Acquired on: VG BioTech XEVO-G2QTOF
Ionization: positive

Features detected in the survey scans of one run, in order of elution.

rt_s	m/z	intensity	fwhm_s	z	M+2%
367	527.195	1.6e2	2	-	-
367	563.205	2.4e2	1	1	-
367	616.305	2.1e2	1	-	-
367	581.205	1.9e2	3	-	-
367	223.987	1.4e2	6	-	-
367	171.145	1.6e2	2	-	-
367	90.505	1.6e2	2	-	-
367	484.235	1.6e2	2	-	-
367	223.167	1.3e2	1	-	-
367	195.990	1.2e2	1	-	-
367	449.101	1.1e2	1	-	-
367	483.239	2.8e2	3	-	-
367	553.188	1.6e2	1	-	-
367	184.985	1.5e2	2	-	-
367	171.993	1.4e2	7	-	-
367	199.987	1.2e2	1	-	-
367	1082.762	1.8e2	1	-	-
367	622.201	1.4e2	3	-	-
367	437.244	1.2e2	1	-	-
367	91.504	1.1e2	1	-	-
368	1082.602	2.1e2	2	-	-
368	239.167	1.8e2	1	-	-
368	213.146	1.8e2	2	-	-
368	303.186	1.2e2	1	-	-
368	90.501	1.1e2	1	-	-
368	153.126	2.2e2	5	-	-
368	253.144	1.4e2	2	-	-
368	1082.307	1.3e2	2	-	-
368	165.981	1.2e2	1	-	-
368	186.959	3.0e2	4	-	-
368	147.931	1.7e2	2	-	-
368	295.228	1.7e2	5	-	-
368	141.983	1.4e2	2	-	-
368	184.983	2.1e2	3	-	-
368	139.987	2.0e2	4	-	-
368	197.155	1.6e2	5	-	-
368	503.211	1.4e2	2	-	-
368	188.956	1.4e2	1	-	-
368	1263.047	1.3e2	2	-	-
368	560.304	1.9e2	2	-	-
369	593.202	2.8e2	2	-	-
369	163.037	2.8e2	3	-	-
369	169.976	1.9e2	1	-	-
369	169.121	1.6e2	3	-	-
369	154.992	1.6e2	1	-	-
369	624.200	1.5e2	3	-	-
369	195.996	1.3e2	2	-	-
369	593.212	2.7e2	2	-	-
369	186.954	2.3e2	2	-	-
369	533.271	1.8e2	4	-	-
369	616.282	1.6e2	2	-	-
369	555.179	1.5e2	4	-	-
369	634.305	3.6e2	5	-	-
369	148.060	1.5e2	4	-	-
369	635.322	1.3e2	3	-	-
369	533.257	2.5e2	2	-	-
369	563.204	1.2e2	3	-	-
369	400.359	4.2e2	1	1	-
369	554.188	2.1e2	4	-	-
369	169.980	2.0e2	4	-	-
369	537.216	1.9e2	1	-	-
369	449.100	1.6e2	2	-	-
369	594.201	1.3e2	3	-	-
370	516.225	3.6e2	3	-	-
370	1082.456	2.6e2	3	-	-
371	110.020	4.4e2	3	-	-
371	616.294	4.0e2	2	-	-
371	509.173	2.3e2	3	-	-
371	158.002	1.7e2	5	-	-
371	453.273	1.2e2	3	-	-
372	498.209	2.2e2	4	-	-
372	547.240	1.9e2	1	-	-
372	195.136	1.3e2	3	-	-
372	542.206	1.3e2	1	-	-
372	567.163	3.7e2	4	1	-
372	546.244	3.5e2	3	-	-
372	497.226	3.3e2	3	-	-
372	609.172	2.6e2	4	-	-
372	142.123	1.3e2	4	-	-
372	1083.155	1.3e2	3	-	-
372	1083.040	1.2e2	5	-	-
372	493.194	3.8e2	2	-	-
372	546.227	3.6e2	4	-	-
372	224.163	2.8e2	4	-	-
372	169.976	2.6e2	2	-	-
372	559.214	2.3e2	2	-	-
372	169.124	1.9e2	5	-	-
372	623.201	1.4e2	2	-	-
372	453.258	2.6e2	2	-	-
372	449.117	1.5e2	2	-	-
372	617.304	1.1e2	1	-	-
372	405.278	1.1e2	4	-	-
373	158.964	3.4e2	3	-	-
373	139.985	1.7e2	2	-	-
373	635.319	1.5e2	2	-	-
373	423.288	2.5e2	4	-	-
373	90.505	1.5e2	4	-	-
373	441.299	3.8e2	2	1	-
373	634.290	2.1e2	2	-	-
373	512.210	1.9e2	2	-	-
